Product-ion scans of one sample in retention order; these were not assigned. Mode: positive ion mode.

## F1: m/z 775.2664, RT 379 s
strong (>30%): 184.072 365.132
medium (5-30%): 185.072 366.136 367.139
weak (<5%): 99.047 163.061 186.077 205.191 478.315

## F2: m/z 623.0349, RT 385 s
strong (>30%): 475.994 477.991 540.009 558.017 623.033
medium (5-30%): 393.969 413.975 415.972 455.989 541.009

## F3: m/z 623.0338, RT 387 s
strong (>30%): 393.969 477.991 540.007 558.016 623.029
medium (5-30%): 413.979 415.976 455.986 475.991 541.012

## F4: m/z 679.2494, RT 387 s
strong (>30%): 337.102 365.133
medium (5-30%): 184.072 338.106 366.139
weak (<5%): 291.223 335.218 365.022 367.143 487.283

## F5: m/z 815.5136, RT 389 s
strong (>30%): 184.074 815.517
medium (5-30%): 184.042 185.076
weak (<5%): 146.982 471.137 629.553 752.535 811.544 812.630

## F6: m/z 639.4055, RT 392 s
strong (>30%): 639.407
medium (5-30%): 184.072 365.133
weak (<5%): 184.042 264.272 337.087 339.221 366.139 379.130 553.280

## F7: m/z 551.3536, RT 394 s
strong (>30%): 551.353
medium (5-30%): 149.063 184.073
weak (<5%): 104.108 127.034 199.092 339.218 342.300 461.266 479.329

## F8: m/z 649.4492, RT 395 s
strong (>30%): 649.448
medium (5-30%): 184.072 337.101 365.133
weak (<5%): 338.107 366.128 367.144 506.340 646.421 647.350

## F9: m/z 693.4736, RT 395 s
strong (>30%): 184.072 365.133 693.480
medium (5-30%): 349.232 351.238 366.135
weak (<5%): 337.121 365.036 379.152 691.403

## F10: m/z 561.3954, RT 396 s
strong (>30%): 561.397
medium (5-30%): 184.073 365.141
weak (<5%): 164.084 190.967 323.166 339.227 357.228 373.045 491.320

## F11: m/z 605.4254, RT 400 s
strong (>30%): 605.422
medium (5-30%): 184.072 342.302 365.136
weak (<5%): 98.982 337.104 341.218 341.314 343.305 365.104

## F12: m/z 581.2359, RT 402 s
strong (>30%): 361.121 581.235
medium (5-30%): 184.073 261.110 362.127 459.194
weak (<5%): 243.101 363.129 365.140 460.215

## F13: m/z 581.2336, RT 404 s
strong (>30%): 361.124 581.234
medium (5-30%): 239.089 261.111 362.129 459.202 460.203
weak (<5%): 163.075 243.096 361.046

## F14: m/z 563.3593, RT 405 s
strong (>30%): 563.358
medium (5-30%): 133.086 163.074 166.090 177.111 184.074 188.112 221.137 289.166 561.397

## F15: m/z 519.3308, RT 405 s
strong (>30%): 519.330
medium (5-30%): 133.084
weak (<5%): 144.076 177.112 188.105 210.115 283.176 289.161 517.328 517.373

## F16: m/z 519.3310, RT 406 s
strong (>30%): 519.331
medium (5-30%): 177.112
weak (<5%): 133.086 144.077 166.091 184.073 210.119 283.170 517.338 517.373

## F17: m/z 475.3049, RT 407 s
strong (>30%): 475.304
medium (5-30%): 133.085
weak (<5%): 163.075 166.090 177.110 188.100 221.134 289.159 472.301 473.326

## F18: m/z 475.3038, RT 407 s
strong (>30%): 475.303
medium (5-30%): 133.085 177.112
weak (<5%): 105.033 144.078 163.077 188.104 333.195 437.229 472.288

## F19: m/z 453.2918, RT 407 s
strong (>30%): 453.291
medium (5-30%): 177.110
weak (<5%): 133.087 144.077 221.142 283.172 333.191 437.237 450.285 450.790

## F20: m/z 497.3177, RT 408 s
strong (>30%): 184.074 497.317
medium (5-30%): 133.085 134.089 177.095 177.112 188.098 213.142 221.140 431.287

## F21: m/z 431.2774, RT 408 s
strong (>30%): 431.277
medium (5-30%): 133.085 177.106
weak (<5%): 155.085 221.142 339.220 391.187 393.205 428.789 429.326

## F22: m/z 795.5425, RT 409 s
strong (>30%): 795.543
weak (<5%): 184.072

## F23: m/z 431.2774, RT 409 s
strong (>30%): 431.277
medium (5-30%): 133.082 339.222 419.235 429.319
weak (<5%): 173.076 221.140 365.136 393.201 429.268

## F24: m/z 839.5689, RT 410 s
strong (>30%): 839.569
weak (<5%): 133.087 146.982 168.066 184.074 185.075 577.514 707.479 782.573

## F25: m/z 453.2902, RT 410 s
strong (>30%): 133.082 177.114 451.247 451.297 453.289
medium (5-30%): 125.084 184.072 261.131 437.168 450.296

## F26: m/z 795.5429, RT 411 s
strong (>30%): 795.541
medium (5-30%): 146.982 184.072 185.074
weak (<5%): 186.075 425.218 577.528 599.483 663.472 724.469

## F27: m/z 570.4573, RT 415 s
strong (>30%): 105.033 133.080 163.074 177.112
medium (5-30%): 163.044 164.074 184.076 215.125 311.293 371.202

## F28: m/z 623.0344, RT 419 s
strong (>30%): 475.995 477.989 540.005 558.016 620.435 623.034
medium (5-30%): 351.959 393.966 455.983 619.446

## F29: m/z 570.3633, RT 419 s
strong (>30%): 133.085 570.363
medium (5-30%): 163.075 177.090 177.113 184.077 283.169 327.206 483.243 506.341

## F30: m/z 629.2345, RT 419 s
strong (>30%): 261.109 629.234
medium (5-30%): 184.074 262.116 409.126 410.131 507.197 508.200
weak (<5%): 365.138 449.156

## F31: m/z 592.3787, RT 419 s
strong (>30%): 592.383
medium (5-30%): 144.075 177.110 184.075 309.194 311.252 365.146 375.136 473.212 590.428

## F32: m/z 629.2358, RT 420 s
strong (>30%): 261.110 629.235
medium (5-30%): 262.113 409.124 410.127 507.196
weak (<5%): 105.034 163.072 287.092 508.201

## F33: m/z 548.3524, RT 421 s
strong (>30%): 548.351
medium (5-30%): 133.088 177.112 184.070 221.137
weak (<5%): 144.079 177.083 283.183 443.261 461.264

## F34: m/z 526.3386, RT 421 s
strong (>30%): 526.338
medium (5-30%): 133.088 177.111 184.075 341.303
weak (<5%): 155.009 166.091 221.135 283.183 342.304

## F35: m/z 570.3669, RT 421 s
strong (>30%): 177.111 570.368
medium (5-30%): 105.023 133.088 135.096 184.074 188.091 333.194 504.836 506.346

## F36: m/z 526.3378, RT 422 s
strong (>30%): 526.337
medium (5-30%): 177.112 184.072 341.302
weak (<5%): 166.091 173.018 188.102 221.133 342.305 354.294

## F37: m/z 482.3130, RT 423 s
strong (>30%): 482.311
medium (5-30%): 133.086 177.114
weak (<5%): 184.063 217.101 221.139 283.182 331.172 359.178 480.306

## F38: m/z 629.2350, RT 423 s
strong (>30%): 261.108 409.124 629.234
medium (5-30%): 262.112 410.127 507.197
weak (<5%): 163.075 189.016 287.086 508.201

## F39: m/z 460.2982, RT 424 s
strong (>30%): 460.299
weak (<5%): 133.086 134.092 144.067 177.111 221.133 283.174 339.217 359.189 437.232

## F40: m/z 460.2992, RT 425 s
strong (>30%): 460.296
medium (5-30%): 177.113
weak (<5%): 133.085 184.074 188.103 221.140 283.164 289.163 331.180 333.192

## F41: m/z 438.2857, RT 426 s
strong (>30%): 438.284
medium (5-30%): 133.089 177.108 184.074
weak (<5%): 277.236 279.196 341.286 342.311 379.211 436.273

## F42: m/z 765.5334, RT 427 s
strong (>30%): 765.534
medium (5-30%): 184.073
weak (<5%): 185.076 186.078 761.588

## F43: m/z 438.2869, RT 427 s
strong (>30%): 184.073 435.301 438.282
medium (5-30%): 107.081 121.085 133.065 155.005 177.118 265.260 341.318

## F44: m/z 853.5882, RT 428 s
strong (>30%): 853.582
medium (5-30%): 146.982 184.073 365.131
weak (<5%): 366.143 721.524 722.502 723.500 724.504 782.576

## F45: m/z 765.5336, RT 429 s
strong (>30%): 184.073 765.532
medium (5-30%): 185.076
weak (<5%): 124.996 186.077 365.131 761.588 762.539 762.583 763.599

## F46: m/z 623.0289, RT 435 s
strong (>30%): 475.994 477.988 540.006 558.016 623.030
medium (5-30%): 331.949 393.970 413.981 415.968 455.985

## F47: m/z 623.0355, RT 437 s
strong (>30%): 477.990 540.005 558.016 623.029
medium (5-30%): 184.071 331.949 393.967 415.968 455.981 475.991

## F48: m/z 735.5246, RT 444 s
strong (>30%): 184.072
medium (5-30%): 185.078 735.522
weak (<5%): 125.001 154.085 186.076 393.310 591.534

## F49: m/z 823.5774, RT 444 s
strong (>30%): 184.074 823.578
medium (5-30%): 146.978 163.084 185.076 365.123 640.585 765.602 782.572 821.552

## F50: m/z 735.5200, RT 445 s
strong (>30%): 184.073 735.519
medium (5-30%): 185.075
weak (<5%): 124.994 154.088 172.969 186.082 459.295 679.362 733.447

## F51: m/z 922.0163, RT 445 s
strong (>30%): 922.006
medium (5-30%): 146.977 184.034 184.072 185.074 599.478 723.497 782.571 810.552 810.607

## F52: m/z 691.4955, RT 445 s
strong (>30%): 184.072 691.494
medium (5-30%): 185.074 289.146 365.142
weak (<5%): 282.286 366.139 405.299 461.277 591.383

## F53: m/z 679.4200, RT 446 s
strong (>30%): 184.074 679.421
medium (5-30%): 148.003 184.030 337.106 365.127 366.144 677.233 677.367 677.458

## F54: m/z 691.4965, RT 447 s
strong (>30%): 184.073 691.496
medium (5-30%): 146.977 365.137 366.144
weak (<5%): 206.052 337.109 338.112 362.230 689.224

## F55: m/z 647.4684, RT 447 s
strong (>30%): 647.472
medium (5-30%): 184.073 645.438
weak (<5%): 124.128 184.039 208.060 282.285 315.195 365.140 645.550

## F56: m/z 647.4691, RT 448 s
strong (>30%): 647.473
medium (5-30%): 184.072 645.426
weak (<5%): 140.072 163.091 184.044 266.891 365.122 421.227 421.313

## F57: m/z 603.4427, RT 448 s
strong (>30%): 603.444
medium (5-30%): 184.078 601.398
weak (<5%): 135.001 140.066 175.124 249.041 257.038 270.976 601.265

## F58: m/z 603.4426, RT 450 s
strong (>30%): 603.448
medium (5-30%): 184.051 184.075 601.196 601.389
weak (<5%): 163.081 313.268 349.212 419.260 601.266

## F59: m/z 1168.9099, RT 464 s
strong (>30%): 810.598 811.605
medium (5-30%): 146.981 184.075 627.532 751.527 752.528 808.586 812.608
weak (<5%): 809.585

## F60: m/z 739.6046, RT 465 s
strong (>30%): 184.072
medium (5-30%): 146.979 186.074 215.126 216.913 226.953 381.295 382.299 649.442 736.483

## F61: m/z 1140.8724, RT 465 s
strong (>30%): 184.075 723.497 782.574 783.584 810.599
medium (5-30%): 146.982 600.502 724.485 784.566 811.598

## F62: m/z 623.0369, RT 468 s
strong (>30%): 477.987 540.006 558.017 623.031
medium (5-30%): 331.946 393.966 413.969 415.970 455.983 475.999

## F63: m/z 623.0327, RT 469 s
strong (>30%): 477.990 540.004 623.029
medium (5-30%): 331.949 393.967 413.974 455.986 475.992 540.998 558.018

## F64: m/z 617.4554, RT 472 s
strong (>30%): 184.075 477.995 539.999 615.394
medium (5-30%): 335.185 393.967 413.931 413.978 433.325 475.992

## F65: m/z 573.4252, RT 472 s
strong (>30%): 573.431
medium (5-30%): 184.073
weak (<5%): 185.079 217.091 221.111 287.140 325.135 385.232 472.391 527.143

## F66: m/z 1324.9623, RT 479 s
strong (>30%): 810.597 811.603
medium (5-30%): 751.503 751.540 752.516 782.564 808.582 809.587 812.604
weak (<5%): 811.456

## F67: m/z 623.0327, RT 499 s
strong (>30%): 477.985 540.007 623.034
medium (5-30%): 393.970 413.977 415.974 455.986 475.981 541.016 558.020

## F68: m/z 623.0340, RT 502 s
strong (>30%): 477.990 540.005 623.029
medium (5-30%): 331.957 393.966 413.981 415.971 455.981 475.999 558.016

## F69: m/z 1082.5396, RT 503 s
strong (>30%): 810.588 811.595
medium (5-30%): 146.981 184.071 627.537 751.495 751.533 783.556 810.500 878.608

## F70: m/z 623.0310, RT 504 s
strong (>30%): 477.989 540.006 558.014 623.029
medium (5-30%): 289.941 331.952 393.966 415.967 455.990 475.986

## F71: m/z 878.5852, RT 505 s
strong (>30%): 146.981 627.529 751.524 810.594 811.601
medium (5-30%): 605.554 628.527 751.457 752.533 812.606

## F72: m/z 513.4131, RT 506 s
strong (>30%): 513.411
medium (5-30%): 175.132 206.151 215.024 233.114 260.115 511.232 511.305 511.356 511.401

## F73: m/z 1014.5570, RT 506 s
strong (>30%): 146.981 810.602 811.602
medium (5-30%): 184.076 628.523 751.521 752.522 809.560 810.499 812.599

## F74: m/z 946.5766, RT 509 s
strong (>30%): 146.981 751.527 752.522 810.598 811.597
medium (5-30%): 184.072 605.550 627.525 628.524 812.585

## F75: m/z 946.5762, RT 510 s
strong (>30%): 146.980 627.534 751.528 810.597 811.599
medium (5-30%): 605.557 628.529 752.526 808.593 812.593

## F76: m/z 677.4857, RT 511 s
strong (>30%): 184.071 200.954 337.101 365.137 674.524 675.476
medium (5-30%): 188.064 264.017 313.108 489.347

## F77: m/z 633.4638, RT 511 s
strong (>30%): 633.470
medium (5-30%): 631.409 631.462
weak (<5%): 234.078 309.153 375.285 533.379 630.452 630.527 631.349

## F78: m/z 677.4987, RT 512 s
strong (>30%): 677.500
medium (5-30%): 184.075 200.951 675.381 675.507
weak (<5%): 125.090 365.134 433.237 489.407 674.470

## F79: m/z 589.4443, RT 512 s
strong (>30%): 589.442
medium (5-30%): 127.039 223.094 587.380 587.432 587.480
weak (<5%): 133.100 171.061 188.070 307.158

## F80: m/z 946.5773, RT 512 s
strong (>30%): 146.982 627.529 751.520 810.599 811.563 811.610
medium (5-30%): 184.073 628.528 752.534 808.554

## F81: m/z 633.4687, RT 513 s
strong (>30%): 633.471
medium (5-30%): 184.069 631.399 631.474
weak (<5%): 155.057 158.966 213.146 349.200 379.217 630.482

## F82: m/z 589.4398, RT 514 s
strong (>30%): 589.436
medium (5-30%): 587.384 587.447
weak (<5%): 155.067 278.223 376.314 586.482 586.549 587.333 587.541

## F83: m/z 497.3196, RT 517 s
strong (>30%): 497.320
medium (5-30%): 101.062 158.964 184.068 189.133 226.949 369.255 404.848 429.293 457.350

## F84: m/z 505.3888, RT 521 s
strong (>30%): 503.400 505.384
medium (5-30%): 161.126 177.138 278.224 461.288 463.355 464.326 502.408 503.456

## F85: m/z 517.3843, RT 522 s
strong (>30%): 233.115
medium (5-30%): 135.005 233.049 234.117 235.122 515.407
weak (<5%): 193.115 213.142 259.219 304.194

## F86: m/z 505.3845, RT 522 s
strong (>30%): 503.401 505.388
medium (5-30%): 461.314 463.348 502.393 503.307
weak (<5%): 193.074 252.875 502.433

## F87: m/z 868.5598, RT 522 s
strong (>30%): 146.982 627.527 751.512 810.592 811.605
medium (5-30%): 605.548 606.558 628.528 752.518 810.492

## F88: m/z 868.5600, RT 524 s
strong (>30%): 146.981 627.529 751.524 810.604 811.602
medium (5-30%): 605.512 605.556 627.477 628.533 752.532

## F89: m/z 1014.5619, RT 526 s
strong (>30%): 810.594 811.602
medium (5-30%): 146.983 627.502 627.546 751.518 752.531 808.573 809.604 812.601

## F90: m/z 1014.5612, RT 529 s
strong (>30%): 810.602 811.597
medium (5-30%): 146.985 605.530 627.532 751.529 752.503 808.595 811.514 812.612

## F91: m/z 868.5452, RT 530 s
strong (>30%): 146.979 627.525 751.528 810.560 810.607 811.585
medium (5-30%): 605.553 628.536 752.510 811.521

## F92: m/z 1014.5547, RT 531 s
strong (>30%): 146.982 810.602 811.596
medium (5-30%): 627.532 751.531 752.541 808.603 809.594 811.509 812.617

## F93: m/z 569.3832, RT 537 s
strong (>30%): 569.381
medium (5-30%): 158.966 226.952 567.401
weak (<5%): 145.107 285.247 329.167 401.148 499.319 567.356

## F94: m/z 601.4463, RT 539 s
strong (>30%): 317.171
medium (5-30%): 318.174 599.440
weak (<5%): 135.002 200.956 226.951 315.138 319.188 529.454 599.337

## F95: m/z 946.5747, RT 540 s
strong (>30%): 146.981 627.533 751.533 810.595 811.596
medium (5-30%): 605.553 628.544 752.532 808.591 812.603

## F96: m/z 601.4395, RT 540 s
strong (>30%): 317.169
medium (5-30%): 158.966 200.950 315.150 318.173 319.185 483.367 598.436 599.434 599.514

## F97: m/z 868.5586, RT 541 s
strong (>30%): 146.983 627.533 751.521 810.602 811.605
medium (5-30%): 226.949 605.561 628.531 752.544 812.610

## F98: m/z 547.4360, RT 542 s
strong (>30%): 233.114
medium (5-30%): 216.917 226.957 234.118 235.128 261.142 545.415 545.452 547.441
weak (<5%): 545.256

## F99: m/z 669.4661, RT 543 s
strong (>30%): 311.290 669.462
medium (5-30%): 200.942 226.952 312.293 666.476 666.642 667.419 667.482 667.632

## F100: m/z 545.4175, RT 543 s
strong (>30%): 233.115
medium (5-30%): 216.922 218.924 234.122 235.130 261.149 543.392 543.436 545.420
weak (<5%): 543.471

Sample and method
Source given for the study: animalia
Mass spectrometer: maXis
Preparation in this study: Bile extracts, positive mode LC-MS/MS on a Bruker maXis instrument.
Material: bile
Method: positive mode LC-MS/MS, maXis
Title: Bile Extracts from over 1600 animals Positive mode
